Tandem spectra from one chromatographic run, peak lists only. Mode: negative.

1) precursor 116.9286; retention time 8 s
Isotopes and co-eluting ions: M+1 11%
strong (>30%): 116.926 100.925

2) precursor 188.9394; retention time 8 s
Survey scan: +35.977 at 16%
strong (>30%): 126.904

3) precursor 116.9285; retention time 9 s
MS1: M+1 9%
strong (>30%): 116.928 100.926

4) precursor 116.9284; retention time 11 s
strong (>30%): 116.929
medium (5-30%): 100.924

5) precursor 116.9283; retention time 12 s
strong (>30%): 116.928

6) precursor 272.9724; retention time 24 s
strong (>30%): 124.991
medium (5-30%): 118.278

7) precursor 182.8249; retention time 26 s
strong (>30%): 182.825 124.991
medium (5-30%): 106.979

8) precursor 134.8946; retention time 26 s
strong (>30%): 134.896

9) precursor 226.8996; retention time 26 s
strong (>30%): 124.991
medium (5-30%): 126.989 126.906

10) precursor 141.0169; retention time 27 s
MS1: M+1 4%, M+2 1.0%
strong (>30%): 113.023

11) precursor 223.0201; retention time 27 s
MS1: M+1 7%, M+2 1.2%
strong (>30%): 141.016 126.905
medium (5-30%): 140.998 124.992

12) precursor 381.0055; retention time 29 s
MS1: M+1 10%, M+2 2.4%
strong (>30%): 126.905
weak (<5%): 124.991

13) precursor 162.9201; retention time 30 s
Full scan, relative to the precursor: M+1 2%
strong (>30%): 162.966

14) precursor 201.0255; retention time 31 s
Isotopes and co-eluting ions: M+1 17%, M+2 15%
strong (>30%): 157.036 113.045

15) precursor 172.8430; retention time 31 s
strong (>30%): 172.843 128.893 126.896
medium (5-30%): 170.844 130.889 130.088 126.904 115.078 110.934 108.978

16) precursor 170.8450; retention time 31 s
strong (>30%): 170.845 128.893 126.895
medium (5-30%): 153.009 138.950 134.047 125.024 106.981

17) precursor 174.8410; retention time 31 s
strong (>30%): 174.839 172.843 128.893
medium (5-30%): 134.045 130.892 129.005

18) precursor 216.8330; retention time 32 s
strong (>30%): 174.841 172.843 170.845
medium (5-30%): 126.905
weak (<5%): 174.993 173.848

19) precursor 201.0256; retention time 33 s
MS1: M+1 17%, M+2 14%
strong (>30%): 158.038 157.036 118.915 114.050
medium (5-30%): 121.027 118.966

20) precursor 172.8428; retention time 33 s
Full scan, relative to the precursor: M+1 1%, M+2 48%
strong (>30%): 172.843 128.893

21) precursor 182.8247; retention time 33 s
strong (>30%): 182.825 124.991

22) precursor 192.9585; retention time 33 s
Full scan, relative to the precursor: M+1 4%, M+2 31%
strong (>30%): 175.061 132.938

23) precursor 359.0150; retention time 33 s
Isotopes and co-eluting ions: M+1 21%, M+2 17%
strong (>30%): 217.004 201.026
medium (5-30%): 277.010 232.935 209.997 194.897 174.992 161.035 157.033 136.876

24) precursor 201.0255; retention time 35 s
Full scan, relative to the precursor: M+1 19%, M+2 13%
strong (>30%): 157.037
medium (5-30%): 201.023 113.045

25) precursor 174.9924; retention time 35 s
strong (>30%): 131.004 114.973

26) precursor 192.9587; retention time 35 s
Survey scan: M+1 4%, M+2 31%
strong (>30%): 148.968 132.936

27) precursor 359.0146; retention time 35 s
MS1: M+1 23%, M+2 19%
strong (>30%): 217.003 174.993
medium (5-30%): 277.989 277.059 276.980 272.950 201.027 173.014 157.034

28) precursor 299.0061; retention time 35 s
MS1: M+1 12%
strong (>30%): 217.003 174.992
medium (5-30%): 253.094 253.085 218.006 179.056 173.012 172.842 161.045 126.906

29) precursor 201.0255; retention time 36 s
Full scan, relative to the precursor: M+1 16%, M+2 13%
strong (>30%): 157.036 113.047
medium (5-30%): 118.969 118.914

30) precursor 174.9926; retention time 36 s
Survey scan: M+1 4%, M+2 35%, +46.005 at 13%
strong (>30%): 132.981 131.004

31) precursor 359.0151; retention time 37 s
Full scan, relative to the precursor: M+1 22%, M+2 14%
strong (>30%): 217.003 201.026
medium (5-30%): 203.024 174.992 173.014 157.035

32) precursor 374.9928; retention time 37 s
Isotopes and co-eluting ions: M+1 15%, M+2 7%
strong (>30%): 217.002
medium (5-30%): 332.939 218.008 174.992 170.981

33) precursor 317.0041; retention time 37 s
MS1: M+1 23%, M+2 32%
strong (>30%): 217.002 159.016 141.006

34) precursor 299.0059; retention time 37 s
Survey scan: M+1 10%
strong (>30%): 217.002 174.992
medium (5-30%): 218.009 173.013 159.013 126.904 101.025
weak (<5%): 216.834

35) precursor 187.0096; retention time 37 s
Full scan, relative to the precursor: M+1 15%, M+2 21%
strong (>30%): 143.016

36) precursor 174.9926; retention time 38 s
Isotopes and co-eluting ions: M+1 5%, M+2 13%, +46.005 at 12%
strong (>30%): 126.903 114.973

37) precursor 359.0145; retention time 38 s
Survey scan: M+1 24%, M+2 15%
strong (>30%): 217.002
medium (5-30%): 218.008 203.024 202.988 201.026 174.993 173.013 131.017

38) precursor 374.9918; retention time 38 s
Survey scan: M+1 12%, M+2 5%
strong (>30%): 217.003
medium (5-30%): 218.008 174.993 173.012

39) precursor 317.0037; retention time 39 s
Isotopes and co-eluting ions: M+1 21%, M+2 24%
strong (>30%): 232.979 217.002 174.993 160.019 159.016

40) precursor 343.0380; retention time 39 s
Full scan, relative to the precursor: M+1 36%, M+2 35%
strong (>30%): 201.026
medium (5-30%): 202.027 157.036 126.903

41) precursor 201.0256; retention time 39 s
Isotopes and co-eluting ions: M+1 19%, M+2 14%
strong (>30%): 201.025 158.037 157.036 113.045
medium (5-30%): 174.992

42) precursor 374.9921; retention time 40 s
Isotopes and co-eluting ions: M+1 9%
strong (>30%): 217.004
medium (5-30%): 174.992 173.014 151.979

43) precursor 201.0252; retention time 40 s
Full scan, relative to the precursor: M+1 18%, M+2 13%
strong (>30%): 158.035 157.036 113.046
medium (5-30%): 118.913

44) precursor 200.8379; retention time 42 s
strong (>30%): 200.838 158.035 157.035 113.046

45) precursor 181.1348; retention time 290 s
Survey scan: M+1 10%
strong (>30%): 118.938

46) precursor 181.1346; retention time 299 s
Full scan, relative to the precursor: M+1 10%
strong (>30%): 136.949

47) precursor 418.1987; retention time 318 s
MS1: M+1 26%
strong (>30%): 294.904 190.099 163.088

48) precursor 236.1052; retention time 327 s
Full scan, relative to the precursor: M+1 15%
strong (>30%): 236.106 177.093

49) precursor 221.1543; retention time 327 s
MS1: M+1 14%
strong (>30%): 221.154 220.147

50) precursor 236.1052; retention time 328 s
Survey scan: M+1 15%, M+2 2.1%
strong (>30%): 192.118 177.091

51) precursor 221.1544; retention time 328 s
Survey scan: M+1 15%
strong (>30%): 221.153 205.121 156.944 111.068

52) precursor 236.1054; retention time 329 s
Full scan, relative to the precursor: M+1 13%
strong (>30%): 236.105 192.117 177.092

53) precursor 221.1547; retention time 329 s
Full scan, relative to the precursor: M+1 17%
strong (>30%): 221.153

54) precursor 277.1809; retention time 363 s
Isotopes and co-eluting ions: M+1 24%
strong (>30%): 277.181 205.157

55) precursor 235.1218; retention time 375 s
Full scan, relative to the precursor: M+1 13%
strong (>30%): 235.122 220.098 207.142 177.093
medium (5-30%): 218.099

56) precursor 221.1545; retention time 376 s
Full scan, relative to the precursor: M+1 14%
strong (>30%): 221.155 205.125 182.921

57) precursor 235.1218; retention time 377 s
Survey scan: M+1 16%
strong (>30%): 235.122 218.095 207.139 177.093 162.067

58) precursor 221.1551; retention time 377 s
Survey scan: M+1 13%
strong (>30%): 221.156

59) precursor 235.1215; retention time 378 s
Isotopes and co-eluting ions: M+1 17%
strong (>30%): 177.092

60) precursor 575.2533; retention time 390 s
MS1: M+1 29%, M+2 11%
strong (>30%): 575.251
medium (5-30%): 299.043 126.905

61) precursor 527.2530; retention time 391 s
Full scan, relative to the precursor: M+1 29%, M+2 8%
strong (>30%): 527.251
medium (5-30%): 225.007

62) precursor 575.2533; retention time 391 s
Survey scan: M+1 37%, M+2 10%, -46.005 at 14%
strong (>30%): 575.253
medium (5-30%): 252.754 164.989

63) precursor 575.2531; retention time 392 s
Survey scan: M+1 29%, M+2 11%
strong (>30%): 575.251

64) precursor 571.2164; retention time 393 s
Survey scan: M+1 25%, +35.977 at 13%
strong (>30%): 395.150 353.138 299.039 246.989 204.976 122.976

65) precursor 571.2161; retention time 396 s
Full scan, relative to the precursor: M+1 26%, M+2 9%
strong (>30%): 395.147 353.139 303.019 246.992 246.982 204.975 182.998 152.987

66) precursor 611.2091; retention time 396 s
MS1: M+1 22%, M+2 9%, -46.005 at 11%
strong (>30%): 529.249 528.256 527.254 401.011

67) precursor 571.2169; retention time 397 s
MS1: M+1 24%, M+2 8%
strong (>30%): 415.162 395.152 353.142 303.017 246.989 204.977 200.985 182.998 152.983 144.955

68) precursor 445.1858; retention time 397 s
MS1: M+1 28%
strong (>30%): 278.181

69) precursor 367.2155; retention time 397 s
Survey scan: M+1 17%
strong (>30%): 367.215
medium (5-30%): 349.205

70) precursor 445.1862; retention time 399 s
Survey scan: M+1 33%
strong (>30%): 429.314

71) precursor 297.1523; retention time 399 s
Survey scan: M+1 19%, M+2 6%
strong (>30%): 297.152
medium (5-30%): 183.016

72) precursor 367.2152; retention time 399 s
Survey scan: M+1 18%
strong (>30%): 367.214
medium (5-30%): 366.911

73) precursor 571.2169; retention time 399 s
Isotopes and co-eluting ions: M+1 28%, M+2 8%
strong (>30%): 395.143 353.141 303.011 277.186 182.998 152.985

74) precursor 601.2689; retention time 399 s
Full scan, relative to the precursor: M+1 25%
strong (>30%): 601.267

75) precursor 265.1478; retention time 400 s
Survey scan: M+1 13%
strong (>30%): 265.164 265.147

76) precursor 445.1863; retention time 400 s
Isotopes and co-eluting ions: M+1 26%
strong (>30%): 426.132

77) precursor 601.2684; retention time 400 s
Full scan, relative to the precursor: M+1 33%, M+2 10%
strong (>30%): 601.269
medium (5-30%): 225.009

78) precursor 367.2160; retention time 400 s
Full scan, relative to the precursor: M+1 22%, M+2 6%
strong (>30%): 367.215
weak (<5%): 117.726

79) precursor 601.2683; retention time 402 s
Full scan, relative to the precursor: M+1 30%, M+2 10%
strong (>30%): 601.271
medium (5-30%): 326.953 299.047 225.012

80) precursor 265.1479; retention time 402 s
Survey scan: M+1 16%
strong (>30%): 265.149

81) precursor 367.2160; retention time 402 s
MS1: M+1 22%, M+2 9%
strong (>30%): 367.216

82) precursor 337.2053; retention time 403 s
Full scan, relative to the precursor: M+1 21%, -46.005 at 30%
strong (>30%): 337.206

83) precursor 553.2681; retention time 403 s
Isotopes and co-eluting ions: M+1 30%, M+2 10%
strong (>30%): 553.268

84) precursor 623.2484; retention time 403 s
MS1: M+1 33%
strong (>30%): 299.045
medium (5-30%): 537.875 339.037 301.041 300.046

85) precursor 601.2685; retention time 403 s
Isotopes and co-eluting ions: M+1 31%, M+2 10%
strong (>30%): 601.268
weak (<5%): 558.108 299.043

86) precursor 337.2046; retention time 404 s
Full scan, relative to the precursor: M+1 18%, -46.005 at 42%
strong (>30%): 337.204

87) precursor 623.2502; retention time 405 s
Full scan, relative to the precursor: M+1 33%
strong (>30%): 299.044
medium (5-30%): 339.037 300.044 206.976 126.906

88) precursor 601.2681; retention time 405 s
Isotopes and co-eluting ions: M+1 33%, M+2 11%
strong (>30%): 601.268
medium (5-30%): 225.008

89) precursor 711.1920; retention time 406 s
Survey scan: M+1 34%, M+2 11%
strong (>30%): 711.187 583.273 397.143
medium (5-30%): 584.277 126.904

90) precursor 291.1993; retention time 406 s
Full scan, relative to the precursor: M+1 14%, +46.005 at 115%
strong (>30%): 291.200

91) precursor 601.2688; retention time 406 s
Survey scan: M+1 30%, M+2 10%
strong (>30%): 601.268
weak (<5%): 225.009

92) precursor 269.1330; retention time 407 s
strong (>30%): 269.132

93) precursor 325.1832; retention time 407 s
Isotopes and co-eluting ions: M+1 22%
strong (>30%): 325.185

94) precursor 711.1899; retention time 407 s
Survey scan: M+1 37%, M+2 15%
strong (>30%): 711.193 584.281 583.276 397.135 126.906
medium (5-30%): 553.267 326.188 325.189 269.134

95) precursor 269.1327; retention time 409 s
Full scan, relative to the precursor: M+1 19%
strong (>30%): 188.940

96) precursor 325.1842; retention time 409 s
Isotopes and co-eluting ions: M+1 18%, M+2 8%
strong (>30%): 325.184
medium (5-30%): 197.025

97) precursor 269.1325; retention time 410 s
strong (>30%): 269.134

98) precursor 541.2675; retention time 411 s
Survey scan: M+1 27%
strong (>30%): 541.268
medium (5-30%): 462.338 461.330 459.315

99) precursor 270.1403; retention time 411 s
strong (>30%): 221.089

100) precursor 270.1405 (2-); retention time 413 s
strong (>30%): 270.140
medium (5-30%): 444.323 443.319 188.938
weak (<5%): 225.221

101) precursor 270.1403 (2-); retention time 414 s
strong (>30%): 270.139
medium (5-30%): 443.317 188.938
weak (<5%): 464.233 438.739 225.220 111.079

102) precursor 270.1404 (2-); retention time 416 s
strong (>30%): 270.141
medium (5-30%): 490.643 444.316 443.322 441.306 206.952 188.938 180.930

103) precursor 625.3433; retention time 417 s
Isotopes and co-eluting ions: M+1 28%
strong (>30%): 415.144 397.134 339.042 299.046 227.201

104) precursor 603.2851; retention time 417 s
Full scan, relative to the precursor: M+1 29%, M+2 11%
strong (>30%): 603.288 299.041
medium (5-30%): 311.164

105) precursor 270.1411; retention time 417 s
strong (>30%): 270.142 247.100

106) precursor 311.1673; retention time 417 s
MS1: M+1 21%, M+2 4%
strong (>30%): 311.168
medium (5-30%): 183.013
weak (<5%): 249.214 184.016

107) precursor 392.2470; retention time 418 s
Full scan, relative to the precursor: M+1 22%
strong (>30%): 392.249
medium (5-30%): 309.173 124.008

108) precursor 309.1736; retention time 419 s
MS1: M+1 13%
strong (>30%): 309.174

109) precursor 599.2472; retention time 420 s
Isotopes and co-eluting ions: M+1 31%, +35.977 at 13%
strong (>30%): 423.179 321.025 303.016

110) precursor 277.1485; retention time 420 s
strong (>30%): 277.145

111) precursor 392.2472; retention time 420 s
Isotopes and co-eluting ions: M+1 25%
strong (>30%): 392.248
medium (5-30%): 311.169

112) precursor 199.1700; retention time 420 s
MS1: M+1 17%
strong (>30%): 199.171

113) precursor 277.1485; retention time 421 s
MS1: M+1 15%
strong (>30%): 277.148

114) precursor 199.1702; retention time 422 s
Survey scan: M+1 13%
strong (>30%): 199.170

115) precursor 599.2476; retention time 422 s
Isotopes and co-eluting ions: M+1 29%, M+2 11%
strong (>30%): 423.176 381.167 303.016 246.990 204.978

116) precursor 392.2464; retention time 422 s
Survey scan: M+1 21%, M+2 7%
strong (>30%): 392.248
medium (5-30%): 124.008

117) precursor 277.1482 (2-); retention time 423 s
strong (>30%): 277.147
medium (5-30%): 457.334 278.650
weak (<5%): 458.335 448.574 274.182 266.975 218.114

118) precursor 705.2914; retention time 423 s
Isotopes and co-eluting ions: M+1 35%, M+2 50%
strong (>30%): 705.294
medium (5-30%): 689.293 687.284

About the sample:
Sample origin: Asparagopsis taxiformis
Acquired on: Bruker timsTOF
Run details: material: gametophyte thalli; sampling year: 2023; time: Spring; chromatography: Reversed phase; Phenomenex Kinetex C18 (50 x 2.1mm,1.7um); site: Shikmona; fractiontype: I'
Dataset: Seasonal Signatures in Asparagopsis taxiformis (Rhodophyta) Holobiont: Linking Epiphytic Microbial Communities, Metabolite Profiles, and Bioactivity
